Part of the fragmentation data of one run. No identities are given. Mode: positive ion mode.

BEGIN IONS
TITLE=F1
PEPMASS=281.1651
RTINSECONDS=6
121.0285 4
122.0303 3
123.0339 2
149.0228 53
150.0266 73
151.0279 100
205.0862 3
206.0889 8
207.0912 18
281.1656 29
END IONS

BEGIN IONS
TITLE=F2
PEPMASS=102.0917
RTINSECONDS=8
60.0451 100
60.0818 16
102.0890 88
END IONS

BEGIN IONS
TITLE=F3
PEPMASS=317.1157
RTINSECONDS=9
59.0622 2
88.1135 2
98.9746 4
136.9272 1
196.9447 3
196.9642 1
214.9550 2
234.9597 2
256.9647 60
257.0058 2
257.9729 6
258.2495 2
274.9835 2
282.2456 2
298.9541 2
299.2209 1
300.2545 3
317.1151 100
END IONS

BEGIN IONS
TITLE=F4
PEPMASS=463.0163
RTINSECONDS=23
135.0022 55
186.9951 4
217.0072 6
217.0789 4
268.9996 4
299.0102 100
299.1189 2
381.0866 4
463.0150 47
END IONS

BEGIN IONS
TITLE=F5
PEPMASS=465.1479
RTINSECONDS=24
104.9914 5
186.9947 15
301.1422 100
465.1456 19
END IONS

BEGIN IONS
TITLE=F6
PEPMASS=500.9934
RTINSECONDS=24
104.9930 8
172.9789 4
186.9947 41
254.9823 34
268.9985 71
299.0076 2
336.9875 6
337.0534 2
351.0025 10
418.9908 35
419.1743 1
433.0075 14
440.9793 2
441.1042 3
500.9902 100
END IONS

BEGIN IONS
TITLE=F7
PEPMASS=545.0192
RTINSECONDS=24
104.9938 4
135.0025 30
186.9954 6
217.0065 4
217.0805 5
268.9971 14
299.0095 92
299.0826 3
299.1281 3
381.0104 8
381.0919 7
402.9864 2
432.9982 3
433.0319 2
463.0190 34
484.9889 2
501.0220 2
545.0178 100
END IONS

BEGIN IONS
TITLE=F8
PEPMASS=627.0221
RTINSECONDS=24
135.0026 22
186.9944 7
217.0071 3
217.0809 3
268.9982 12
299.0088 79
301.1451 3
381.0032 3
381.0870 9
432.9995 3
433.0211 3
463.0132 46
463.0919 3
515.0109 7
545.0190 44
566.9421 7
583.0178 6
627.0243 100
END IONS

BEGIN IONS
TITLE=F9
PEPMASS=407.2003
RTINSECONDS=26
105.0707 4
122.0703 6
128.9503 6
129.0520 29
186.9962 4
243.1203 6
280.9020 5
301.1400 100
303.1324 4
324.9088 4
325.0271 7
325.1554 6
344.9502 4
346.9448 6
347.1604 11
347.2022 4
389.1891 7
390.1903 29
END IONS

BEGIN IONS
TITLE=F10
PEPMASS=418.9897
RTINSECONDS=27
104.9935 29
128.9509 25
164.9196 9
172.9807 26
186.9942 83
232.9687 34
254.9839 72
268.9952 84
306.8473 12
314.9766 36
337.1316 18
337.1679 9
358.9334 13
358.9896 23
374.8779 10
375.0069 21
388.1738 14
418.9903 100
END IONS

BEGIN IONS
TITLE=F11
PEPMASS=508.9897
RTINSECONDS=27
105.0313 6
123.0898 3
128.9541 6
187.0281 4
231.0573 4
262.9810 54
301.1443 32
344.9864 100
409.1553 5
426.9760 4
426.9964 7
427.1485 10
446.8702 6
447.1279 3
449.0266 3
465.1800 9
492.1720 7
508.9906 58
END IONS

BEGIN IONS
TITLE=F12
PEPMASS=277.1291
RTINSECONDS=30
69.0010 6
98.9747 14
115.0389 24
129.0152 9
136.9212 5
138.9987 15
149.0291 5
157.0174 12
157.0501 100
158.0206 5
203.0820 14
203.0965 27
217.0127 11
217.0543 13
221.1201 7
231.0875 7
259.1690 9
277.1275 49
END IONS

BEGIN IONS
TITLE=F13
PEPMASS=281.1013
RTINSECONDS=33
93.0360 2
94.0381 2
107.0841 3
119.0460 6
121.0285 5
122.0307 2
123.0323 4
135.0822 6
149.0232 54
150.0259 78
151.0278 100
197.1009 3
205.0888 6
206.0921 7
207.0924 25
221.1615 3
263.1605 3
281.0993 9
END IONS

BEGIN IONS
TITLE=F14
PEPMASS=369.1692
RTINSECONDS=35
88.1143 1
89.1192 1
105.0719 33
119.0534 5
128.9474 5
143.0901 2
185.1023 6
233.1089 4
309.1671 4
334.2693 5
352.1912 4
369.1740 100
END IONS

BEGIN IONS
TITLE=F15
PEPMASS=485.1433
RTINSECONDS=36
58.0660 3
71.0616 100
98.9754 4
99.0911 17
124.9886 12
185.0115 14
219.0341 7
245.0477 11
245.0752 3
263.0612 6
305.0698 7
365.0925 6
365.1090 3
424.9913 2
425.1306 65
443.1425 5
466.9193 5
467.2671 5
END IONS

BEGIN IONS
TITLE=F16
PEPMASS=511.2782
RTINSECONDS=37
59.0622 1
70.0685 1
71.0585 1
97.0761 45
124.1009 1
125.0703 2
125.1083 32
293.1958 3
325.2234 4
409.1591 12
409.1776 7
410.1604 1
410.1678 3
415.2337 2
450.9088 3
451.1380 1
511.2806 100
END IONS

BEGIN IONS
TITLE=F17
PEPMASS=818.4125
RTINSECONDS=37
119.0855 9
135.0806 3
281.1405 6
387.1818 29
404.2068 21
415.2132 100
432.2400 62
818.4115 45
END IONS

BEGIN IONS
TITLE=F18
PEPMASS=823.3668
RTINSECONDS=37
409.1630 28
437.1946 100
823.3701 34
END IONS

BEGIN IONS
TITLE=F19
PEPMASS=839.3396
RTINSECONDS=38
425.1369 31
453.1684 100
839.3455 25
END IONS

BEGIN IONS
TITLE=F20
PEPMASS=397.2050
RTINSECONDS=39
115.0527 3
119.0279 11
119.0865 51
128.9546 3
171.1158 3
295.1438 2
337.1869 2
380.1550 7
397.2002 100
END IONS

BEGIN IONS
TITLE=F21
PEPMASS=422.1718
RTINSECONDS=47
105.0699 25
121.0646 5
285.0854 3
405.1479 100
422.1736 24
END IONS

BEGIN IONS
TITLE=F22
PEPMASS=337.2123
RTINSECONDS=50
59.0625 100
279.0924 5
END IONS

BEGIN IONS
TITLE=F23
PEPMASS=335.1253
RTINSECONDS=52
59.0606 2
128.9475 1
149.0264 4
161.0986 1
207.0326 1
210.0279 2
216.9474 1
225.0767 1
226.0614 1
230.8967 1
242.2540 1
256.9639 10
294.2141 1
316.9875 1
317.0050 1
317.0201 1
318.1595 1
335.1281 100
END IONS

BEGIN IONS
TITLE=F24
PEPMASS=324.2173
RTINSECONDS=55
149.0240 45
152.9174 3
205.0848 13
221.1473 3
230.2440 24
238.9153 6
261.9763 8
263.9887 3
279.0865 8
279.1550 16
279.1671 21
282.9790 3
289.1540 5
289.1894 3
289.2158 4
307.1828 4
307.2075 6
324.2172 100
END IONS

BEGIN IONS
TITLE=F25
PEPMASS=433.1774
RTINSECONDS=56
107.0898 3
119.0860 43
120.0891 14
129.0529 2
133.0657 3
135.0783 8
136.0851 10
281.1376 4
282.1452 10
310.9306 4
351.1394 4
388.1954 6
398.2041 3
414.9565 4
415.2004 3
416.2176 100
416.2620 3
433.1820 42
END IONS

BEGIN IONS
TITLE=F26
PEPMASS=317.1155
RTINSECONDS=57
59.0619 5
98.9754 8
134.1042 5
196.9682 4
198.9570 6
233.1465 2
256.9618 100
257.1835 5
257.1948 7
257.9626 14
258.2552 7
282.2206 12
282.2550 7
298.9005 10
300.1017 2
300.1947 2
300.2876 2
317.1117 86
END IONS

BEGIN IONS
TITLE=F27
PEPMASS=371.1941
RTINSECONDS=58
59.0625 100
88.1180 5
128.9618 3
129.0542 20
147.0619 4
147.0730 2
166.9551 4
244.9690 4
267.8995 4
268.2602 19
268.2758 2
268.9708 19
268.9843 21
311.0472 6
326.9545 7
354.1791 7
354.3717 5
354.3833 10
END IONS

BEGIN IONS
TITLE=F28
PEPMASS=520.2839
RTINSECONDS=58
88.0791 1
88.1134 39
89.0676 3
133.0854 4
174.1293 1
177.1116 2
330.9229 3
415.8983 4
462.1100 4
475.9058 3
485.3649 1
503.3017 19
503.3356 7
520.2805 100
END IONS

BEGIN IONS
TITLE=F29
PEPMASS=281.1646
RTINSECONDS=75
121.0286 4
122.0315 6
123.0327 3
149.0234 54
150.0262 82
151.0284 100
198.0851 2
205.0855 3
206.0884 6
207.0915 20
248.9838 3
265.0208 3
281.1669 29
END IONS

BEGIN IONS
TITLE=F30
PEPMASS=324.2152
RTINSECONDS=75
88.1133 5
149.0206 44
205.0851 20
205.0927 5
262.9810 8
279.1485 6
279.1649 15
289.1657 12
324.2163 100
END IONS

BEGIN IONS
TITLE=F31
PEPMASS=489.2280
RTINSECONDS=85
59.0642 2
77.0372 1
105.0701 22
119.0457 4
121.0634 1
143.0777 2
211.0798 3
249.1059 3
249.1209 2
293.0960 1
317.1250 2
369.1697 10
383.1493 8
383.1638 1
392.3531 2
429.2494 2
472.3233 2
489.2271 100
END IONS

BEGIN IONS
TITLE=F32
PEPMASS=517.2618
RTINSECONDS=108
105.0722 6
119.0463 2
119.0856 27
239.0836 1
249.1124 2
263.1335 2
301.1358 4
328.2983 3
372.9293 1
383.1831 5
397.1592 4
397.2048 3
456.9419 1
457.2931 2
458.3092 5
472.9525 2
500.3652 2
517.2560 100
END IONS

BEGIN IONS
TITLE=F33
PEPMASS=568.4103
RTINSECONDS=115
104.1073 2
184.0731 13
492.3459 8
510.3561 100
568.4094 15
END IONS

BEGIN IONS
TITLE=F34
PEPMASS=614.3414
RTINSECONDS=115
104.1065 4
327.2893 3
451.2226 27
473.2626 37
532.3375 100
554.3246 13
614.3388 100
END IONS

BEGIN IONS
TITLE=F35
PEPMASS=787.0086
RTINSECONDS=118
473.2652 18
532.3388 100
787.0142 29
END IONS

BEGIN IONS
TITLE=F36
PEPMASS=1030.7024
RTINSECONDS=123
104.1079 5
473.2589 4
492.3405 4
510.3550 28
524.3741 5
532.3391 22
533.3365 4
776.0284 3
1019.7089 100
1019.7770 5
1020.6821 6
1020.7198 6
END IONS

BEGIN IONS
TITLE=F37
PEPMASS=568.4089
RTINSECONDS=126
184.0733 11
492.3448 5
510.3563 100
568.4070 25
END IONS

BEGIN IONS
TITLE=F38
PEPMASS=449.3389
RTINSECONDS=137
59.0621 38
88.1118 2
171.1470 2
194.1063 1
222.9724 1
326.9409 2
328.9973 1
388.9528 2
414.2868 2
431.0581 1
449.3386 100
END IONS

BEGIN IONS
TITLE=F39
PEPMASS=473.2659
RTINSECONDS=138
59.0616 11
88.1092 1
102.1350 1
266.8769 1
301.1354 2
352.9329 2
372.2386 1
413.0461 1
413.2518 7
413.2719 4
414.2769 1
473.2635 100
END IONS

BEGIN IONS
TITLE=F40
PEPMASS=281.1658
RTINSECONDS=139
121.0300 3
122.0323 3
123.0330 2
149.0224 55
150.0254 92
151.0278 100
205.0874 6
206.0904 9
207.0919 25
281.1664 31
END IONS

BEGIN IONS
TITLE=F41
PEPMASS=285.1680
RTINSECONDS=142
89.1157 3
116.9599 3
142.0851 3
155.0316 22
165.0011 7
181.0091 4
181.0213 6
201.1219 5
212.1400 2
224.9410 2
229.1023 11
236.1223 2
267.1261 3
267.1803 3
267.1940 3
268.1474 10
268.2044 6
285.1670 100
END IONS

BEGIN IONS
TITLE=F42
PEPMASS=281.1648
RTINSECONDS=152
121.0289 3
122.0328 4
123.0338 3
149.0229 57
150.0257 83
151.0274 100
205.0852 4
206.0884 9
207.0897 19
281.1652 25
END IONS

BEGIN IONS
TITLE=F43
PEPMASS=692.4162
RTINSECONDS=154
119.0848 7
259.1663 2
295.1186 3
413.2679 4
414.2718 5
541.3208 5
545.2561 4
563.2653 15
619.3292 2
675.3943 100
692.4213 67
END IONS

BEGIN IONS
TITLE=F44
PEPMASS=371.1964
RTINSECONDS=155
59.0621 73
88.1131 5
111.0431 8
129.0535 12
147.0656 6
166.9518 5
266.9895 8
268.9766 16
268.9973 4
285.1851 4
308.9709 9
310.8874 4
335.2585 6
354.2429 5
354.3578 7
354.3928 5
355.0772 5
371.1991 100
END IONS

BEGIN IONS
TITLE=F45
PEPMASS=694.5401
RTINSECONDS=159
579.5345 100
677.4011 13
694.5416 25
END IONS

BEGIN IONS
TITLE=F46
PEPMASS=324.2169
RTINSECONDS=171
59.0609 6
88.1070 3
88.1149 3
95.0843 3
115.0704 4
149.0226 100
205.0901 57
223.1269 2
240.1348 9
263.9769 8
263.9865 3
264.0204 3
279.1617 63
289.1624 47
306.1768 12
307.1860 12
307.2261 9
307.2521 6
END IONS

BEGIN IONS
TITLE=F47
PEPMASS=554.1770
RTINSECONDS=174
207.0318 7
223.0629 24
266.9997 15
281.0519 18
297.0829 6
341.0174 3
355.0708 65
371.1026 100
429.0897 2
445.1213 3
519.1418 5
537.1513 11
554.1743 35
END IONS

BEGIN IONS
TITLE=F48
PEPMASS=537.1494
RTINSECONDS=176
73.0496 4
207.0304 9
223.0630 20
266.9992 17
281.0543 31
297.0839 10
341.0215 6
354.8418 7
355.0730 82
355.1066 4
371.1021 100
371.1549 4
372.9517 6
398.8556 4
414.8889 4
477.0044 5
519.1600 11
520.1448 5
END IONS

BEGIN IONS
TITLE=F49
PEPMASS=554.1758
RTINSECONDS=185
207.0322 7
223.0630 23
266.9997 15
281.0517 17
297.0827 5
341.0172 3
355.0703 62
371.1013 100
429.0920 2
445.1174 2
519.1403 6
537.1500 12
554.1779 32
END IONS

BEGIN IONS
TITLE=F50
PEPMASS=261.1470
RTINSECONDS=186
88.1115 4
91.0530 4
98.9754 100
99.9804 26
140.0036 38
140.9818 4
141.0014 26
141.0455 4
144.9272 4
158.9973 37
159.0339 9
159.9957 12
160.0339 29
200.0702 11
201.0294 5
201.0583 22
201.0830 23
END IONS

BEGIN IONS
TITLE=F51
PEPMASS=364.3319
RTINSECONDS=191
57.0713 4
83.0864 2
95.0845 3
96.0869 3
112.1210 2
253.2508 7
254.2560 9
255.2607 14
272.2649 2
273.2701 5
327.2976 7
328.2888 10
329.2940 100
346.3107 3
347.3078 81
364.3344 23
END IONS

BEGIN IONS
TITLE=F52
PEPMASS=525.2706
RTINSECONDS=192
213.0038 5
391.2170 19
405.2264 3
465.2501 100
525.2725 48
END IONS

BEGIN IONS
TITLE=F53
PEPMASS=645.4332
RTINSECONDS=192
301.1413 100
367.2831 14
645.4359 21
END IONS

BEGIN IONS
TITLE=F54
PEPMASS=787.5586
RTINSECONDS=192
309.2102 14
383.2506 6
401.2577 4
443.2682 75
635.4911 7
653.5067 7
727.5367 36
787.5649 100
END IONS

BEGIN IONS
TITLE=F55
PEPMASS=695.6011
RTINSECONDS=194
351.3069 100
580.5373 64
695.5966 44
END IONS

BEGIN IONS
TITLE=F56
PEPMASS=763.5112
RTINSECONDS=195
184.0722 2
309.2078 8
383.2402 2
383.2560 3
401.2605 6
419.2274 6
458.2697 1
475.3044 2
616.4197 3
635.4828 6
635.5167 3
653.5084 12
659.2470 2
690.4630 11
727.5341 27
745.1546 2
745.3184 1
763.5153 100
END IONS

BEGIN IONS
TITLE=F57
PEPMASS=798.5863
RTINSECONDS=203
149.0231 13
167.0331 5
261.1486 3
279.1599 7
391.2840 100
408.3127 4
798.5909 15
END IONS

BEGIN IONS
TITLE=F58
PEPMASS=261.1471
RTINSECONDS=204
54.9869 10
59.0622 6
98.9744 100
99.9777 35
139.9984 27
141.0055 37
142.0874 5
143.0682 9
158.9990 12
159.0313 6
160.0016 15
160.0123 8
160.0303 20
201.0293 14
201.0564 16
201.0673 12
202.1123 5
244.1317 12
END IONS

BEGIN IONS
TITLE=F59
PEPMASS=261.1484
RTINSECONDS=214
98.9759 100
99.9791 65
140.0089 29
141.0044 15
159.0258 8
159.0398 31
159.9982 39
160.0365 69
200.0649 79
201.0643 44
261.1468 80
END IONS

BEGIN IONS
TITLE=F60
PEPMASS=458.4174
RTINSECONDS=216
71.0873 11
88.1124 100
121.0640 6
125.0216 8
153.0197 23
173.0418 8
285.1582 5
286.1685 7
315.1932 19
398.2889 76
417.2860 7
423.3095 10
423.3263 4
441.2140 5
441.2837 18
441.3122 29
441.3297 33
458.4234 78
END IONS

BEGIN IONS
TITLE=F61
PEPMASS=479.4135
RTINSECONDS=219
88.1127 100
89.1154 25
END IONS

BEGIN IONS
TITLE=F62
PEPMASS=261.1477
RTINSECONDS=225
98.9748 100
99.9786 20
140.0042 28
140.9590 10
141.0032 25
158.9930 23
159.0324 11
159.0403 14
160.0070 22
160.0362 28
160.0811 9
178.9584 8
201.0295 26
201.0631 19
201.0942 17
219.0544 21
242.9599 17
244.1978 27
END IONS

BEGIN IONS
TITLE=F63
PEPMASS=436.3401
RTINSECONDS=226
71.0857 1
88.1165 1
113.1333 1
149.0227 29
167.0332 4
217.0475 2
235.0616 3
261.0453 3
261.1472 2
279.1543 3
279.1682 2
377.1294 15
391.2826 39
395.1019 4
395.1466 2
419.3127 4
419.3743 4
436.3443 100
END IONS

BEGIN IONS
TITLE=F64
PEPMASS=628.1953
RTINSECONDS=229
207.0319 5
223.0640 23
241.0745 4
266.9997 15
281.0517 17
297.0832 7
341.0185 15
355.0711 83
371.1021 100
389.1134 3
429.0896 15
445.1200 29
593.1577 9
611.1682 7
628.1963 81
END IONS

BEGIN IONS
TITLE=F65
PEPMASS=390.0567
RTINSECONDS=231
88.1126 29
129.0561 25
131.0629 29
135.1139 15
149.0243 57
150.0277 40
167.0332 20
223.0646 15
224.0614 18
313.2744 18
330.2416 28
349.0649 100
355.0799 51
355.2041 19
355.2450 45
355.2838 59
373.2460 82
373.3194 59
END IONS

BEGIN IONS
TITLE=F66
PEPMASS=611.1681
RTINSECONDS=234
147.0660 6
221.0843 14
223.0634 22
267.0015 23
281.0538 11
341.0226 11
355.0660 100
356.0637 16
371.1008 97
413.2585 10
413.2847 5
445.1218 15
504.9026 6
548.9007 9
548.9470 7
549.1832 6
551.1899 6
593.1504 16
END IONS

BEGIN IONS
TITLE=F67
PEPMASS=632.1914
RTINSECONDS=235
223.0631 8
225.0609 10
268.9957 7
283.0501 7
343.0148 7
355.0714 8
356.0746 9
357.0692 36
358.0702 14
359.0667 23
371.1010 8
372.1052 12
373.1013 43
374.1016 18
375.0994 28
447.1183 10
449.1193 13
632.1927 100
END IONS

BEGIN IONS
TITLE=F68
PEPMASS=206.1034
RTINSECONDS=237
62.9319 6
104.9947 6
105.9541 8
119.0257 11
119.0858 8
128.9565 6
149.0235 59
150.0268 100
153.0849 6
164.1159 7
164.9543 66
165.0029 11
171.0729 7
171.0989 23
188.0762 6
188.1453 6
189.0757 6
189.1088 12
END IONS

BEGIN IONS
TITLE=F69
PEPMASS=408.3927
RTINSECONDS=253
71.0865 3
113.1323 4
149.0230 100
167.0334 16
261.1483 4
279.1596 12
391.2845 72
END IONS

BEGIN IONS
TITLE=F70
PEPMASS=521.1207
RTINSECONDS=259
129.1022 2
147.0603 3
207.0313 37
209.0172 2
223.0634 88
281.0515 100
297.0824 16
299.0602 22
414.9076 2
502.8349 3
503.1038 12
504.3143 9
521.1183 41
END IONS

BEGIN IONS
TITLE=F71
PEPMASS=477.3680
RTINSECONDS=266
59.0624 31
86.0715 4
88.1138 1
133.0829 1
149.0238 2
301.1358 1
345.0890 1
391.2768 3
436.3178 2
442.3156 2
460.2867 5
460.3036 1
477.3702 100
END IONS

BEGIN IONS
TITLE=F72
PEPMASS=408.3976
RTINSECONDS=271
71.0872 3
113.1317 3
149.0228 100
167.0335 14
261.1479 4
279.1589 11
391.2834 76
END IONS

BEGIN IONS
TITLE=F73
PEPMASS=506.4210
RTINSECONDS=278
88.1130 68
102.1280 2
116.1444 5
207.0805 2
321.1364 1
377.1802 3
386.3017 3
433.2505 5
471.2303 3
471.2910 2
488.3380 2
489.3140 7
504.8336 2
506.4219 100
END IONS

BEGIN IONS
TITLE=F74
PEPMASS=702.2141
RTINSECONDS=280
207.0320 3
223.0628 12
266.9986 8
281.0501 14
297.0834 9
315.0952 3
341.0187 21
355.0708 49
371.1022 54
429.0902 39
445.1210 40
463.1312 2
503.1087 2
519.1400 4
651.1473 2
667.1779 13
685.1881 2
702.2162 100
END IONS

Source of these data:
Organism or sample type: Homo sapiens
Run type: standard
Material: lipid standards
Method: reversed-phase LC-MS positive mode QTOF
Study: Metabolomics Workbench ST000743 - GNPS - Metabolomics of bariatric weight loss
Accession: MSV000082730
